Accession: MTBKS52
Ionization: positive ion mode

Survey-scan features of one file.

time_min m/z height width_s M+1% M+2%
14.87 466.454 1.1e1 4 - -
14.88 125.975 4.1e0 5 - -
14.89 518.464 1.5e1 5 - -
14.89 160.975 1.1e1 4 - -
14.90 508.504 1.9e1 3 - -
14.90 113.515 1.1e1 4 - -
14.90 596.593 1.1e1 4 - -
14.90 161.978 9.1e0 6 - -
14.90 658.651 7.1e0 4 - -
14.90 112.870 4.8e0 4 - -
14.90 124.089 4.1e0 3 - -
14.91 144.988 3.5e1 6 - -
14.91 302.905 1.2e1 6 - -
14.92 604.586 9.1e0 3 - -
14.92 662.673 9.1e0 4 - -
14.92 111.929 5.1e0 4 - -
14.93 536.542 1.7e1 6 - -
14.93 185.990 1.0e1 7 - -
14.93 109.021 8.1e0 5 - -
14.93 506.477 1.6e1 3 - -
14.93 140.963 1.5e1 3 - -
14.93 539.565 5.1e0 5 - -
14.94 239.891 9.1e0 6 - -
14.94 128.955 9.1e0 3 - -
14.94 577.537 4.1e0 6 - -
14.95 466.444 1.0e1 5 - -
14.95 638.675 9.1e0 3 - -
14.95 454.439 6.1e0 4 - -
14.96 534.502 1.3e1 4 - -
14.96 242.885 1.3e1 5 - -
14.96 246.889 1.2e1 7 - -
14.97 158.969 2.6e1 4 - -
14.97 183.965 2.0e1 5 - -
14.97 355.944 5.1e0 8 - -
14.98 510.510 1.9e1 5 - -
14.98 163.992 1.4e1 4 - -
14.98 124.957 8.1e0 5 - -
14.98 678.688 4.1e0 4 - -
14.98 632.591 1.2e1 5 - -
14.98 282.278 1.1e1 4 - -
14.98 553.560 9.1e0 3 - -
14.98 110.523 8.1e0 7 - -
14.98 493.465 6.1e0 6 - -
14.99 156.997 1.8e1 4 - -
14.99 103.955 7.1e0 4 - -
15.00 496.497 2.0e1 4 - -
15.00 525.521 9.1e0 5 - -
15.00 161.979 6.1e0 4 - -
15.01 140.963 2.3e1 3 - -
15.01 478.447 1.2e1 3 - -
15.01 113.519 1.1e1 6 - -
15.02 102.089 7.6e0 6 - -
15.03 142.994 4.0e1 13 - -
15.03 564.547 1.7e1 4 - -
15.03 600.551 6.1e0 8 - -
15.04 153.969 1.3e1 4 - -
15.04 338.344 2.4e1 6 - -
15.04 111.275 1.5e1 4 - -
15.04 639.145 1.2e1 5 - -
15.05 550.523 1.9e1 5 - -
15.05 213.895 1.1e1 4 - -
15.05 658.647 7.1e0 5 - -
15.06 256.917 2.3e1 3 - -
15.06 126.962 8.1e0 6 - -
15.07 154.976 3.0e1 3 - -
15.07 167.990 2.2e1 9 - -
15.08 453.797 3.8e1 8 - -
15.08 496.496 1.9e1 6 - -
15.08 576.561 1.5e1 4 - -
15.08 102.009 1.2e1 4 - -
15.08 110.862 5.7e0 4 - -
15.08 487.392 4.1e0 5 - -
15.09 147.954 1.6e1 5 - -
15.09 103.956 1.5e1 5 - -
15.09 112.972 1.4e1 4 - -
15.09 564.556 1.4e1 4 - -
15.09 288.896 1.0e1 4 - -
15.09 109.024 6.3e0 2 - -
15.09 114.018 3.0e1 15 - -
15.09 338.349 1.7e1 4 - -
15.09 650.641 7.1e0 3 - -
15.09 111.692 5.9e0 4 - -
15.10 582.622 1.9e1 5 - -
15.10 100.960 1.8e1 15 - -
15.10 512.529 1.8e1 4 - -
15.10 604.581 1.6e1 9 - -
15.10 638.675 1.1e1 5 - -
15.10 101.973 8.7e0 3 - -
15.11 224.990 2.4e1 10 - -
15.11 124.966 1.4e1 11 - -
15.11 306.901 1.1e1 3 - -
15.11 619.592 8.1e0 4 - -
15.11 507.482 8.1e0 5 - -
15.12 538.531 2.2e1 6 - -
15.12 102.129 1.5e1 4 - -
15.12 572.524 1.3e1 6 - -
15.12 108.023 6.1e0 4 - -
15.13 610.622 1.4e1 5 - -
15.13 136.025 1.1e1 9 - -
15.13 187.991 1.1e1 6 - -
15.14 140.959 2.1e1 3 - -
15.14 580.595 2.0e1 8 - -
15.14 159.979 1.3e1 5 - -
15.14 105.960 1.1e1 6 - -
15.14 519.481 7.1e0 7 - -
15.15 146.981 2.8e1 8 - -
15.15 163.997 1.9e1 8 - -
15.15 111.279 1.7e1 4 - -
15.15 520.494 1.5e1 6 - -
15.15 639.181 9.1e0 3 - -
15.15 404.821 8.1e0 4 - -
15.15 381.222 6.1e0 4 - -
15.15 100.424 6.1e0 4 - -
15.16 117.964 3.3e1 11 - -
15.16 522.502 2.5e1 4 - -
15.16 536.529 2.1e1 3 - -
15.16 102.507 1.4e1 4 - -
15.16 507.266 1.2e1 5 - -
15.16 389.822 9.1e0 7 - -
15.16 112.888 8.1e0 4 - -
15.17 137.968 2.3e1 13 - -
15.17 506.474 1.5e1 5 - -
15.17 646.634 1.4e1 6 - -
15.17 644.624 1.1e1 5 - -
15.17 715.197 9.1e0 3 - -
15.17 637.310 9.1e0 5 - -
15.18 534.497 2.5e1 4 - -
15.18 302.901 2.3e1 6 - -
15.18 178.988 1.2e1 4 - -
15.18 505.474 1.1e1 5 - -
15.18 110.522 1.0e1 4 - -
15.19 158.966 3.0e1 9 - -
15.19 502.736 8.1e0 4 - -
15.19 180.976 8.1e0 5 - -
15.20 338.343 2.8e1 11 - -
15.20 156.994 2.7e1 9 - -
15.20 100.960 2.4e1 5 - -
15.20 520.505 1.9e1 3 - -
15.20 111.281 1.8e1 12 - -
15.20 607.592 7.6e0 6 - -
15.20 101.011 3.8e1 27 - -
15.20 167.990 2.1e1 7 - -
15.20 506.480 1.8e1 5 - -
15.20 111.278 1.5e1 5 - -
15.20 526.555 1.2e1 3 - -
15.21 244.890 2.4e1 8 - -
15.21 246.891 1.8e1 3 - -
15.21 125.971 1.4e1 5 - -
15.21 188.986 1.0e1 8 - -
15.22 494.820 3.3e1 14 - -
15.22 113.522 1.9e1 9 - -
15.22 288.900 1.0e1 4 - -
15.23 546.499 8.9e0 4 - -
15.23 361.822 5.1e0 3 - -
15.24 592.588 2.2e1 5 - -
15.24 354.937 1.8e1 8 - -
15.24 102.511 1.6e1 10 - -
15.24 630.606 1.4e1 4 - -
15.25 313.911 3.2e1 8 - -
15.25 522.510 2.4e1 7 - -
15.25 538.547 2.1e1 7 - -
15.25 178.994 1.9e1 4 - -
15.25 247.881 1.0e1 6 - -
15.25 499.507 8.1e0 6 - -
15.26 508.492 2.4e1 5 - -
15.26 156.990 1.8e1 3 - -
15.26 498.512 1.3e1 6 - -
15.26 504.457 8.1e0 10 - -
15.26 562.542 3.0e1 10 - -
15.26 140.958 2.6e1 4 - -
15.26 111.699 9.2e0 6 - -
15.27 536.520 2.4e1 6 - -
15.27 167.988 1.6e1 4 - -
15.28 496.484 2.0e1 5 - -
15.28 163.992 1.3e1 5 - -
15.28 273.161 1.3e1 5 - -
15.28 131.536 8.1e0 5 - -
15.29 593.278 4.0e1 4 - -
15.29 632.631 2.0e1 6 - -
15.29 111.919 1.3e1 4 - -
15.29 502.436 9.1e0 4 - -
15.29 261.893 7.1e0 2 - -
15.30 927.268 1.1e1 6 - -
15.30 147.959 1.0e1 4 - -
15.30 567.587 1.0e1 5 - -
15.30 258.901 9.2e0 5 - -
15.30 215.896 8.1e0 4 - -
15.31 512.524 2.0e1 3 - -
15.31 341.923 1.5e1 4 - -
15.31 110.954 1.2e1 4 - -
15.31 616.595 1.1e1 4 - -
15.31 718.712 5.1e0 4 - -
15.31 124.090 4.1e0 5 - -
15.31 566.576 2.5e1 5 - -
15.31 207.019 1.3e1 7 - -
15.31 100.438 7.8e0 4 - -
15.32 604.588 2.1e1 6 - -
15.32 580.579 1.8e1 5 - -
15.32 546.507 1.6e1 8 - -
15.32 715.227 1.5e1 4 - -
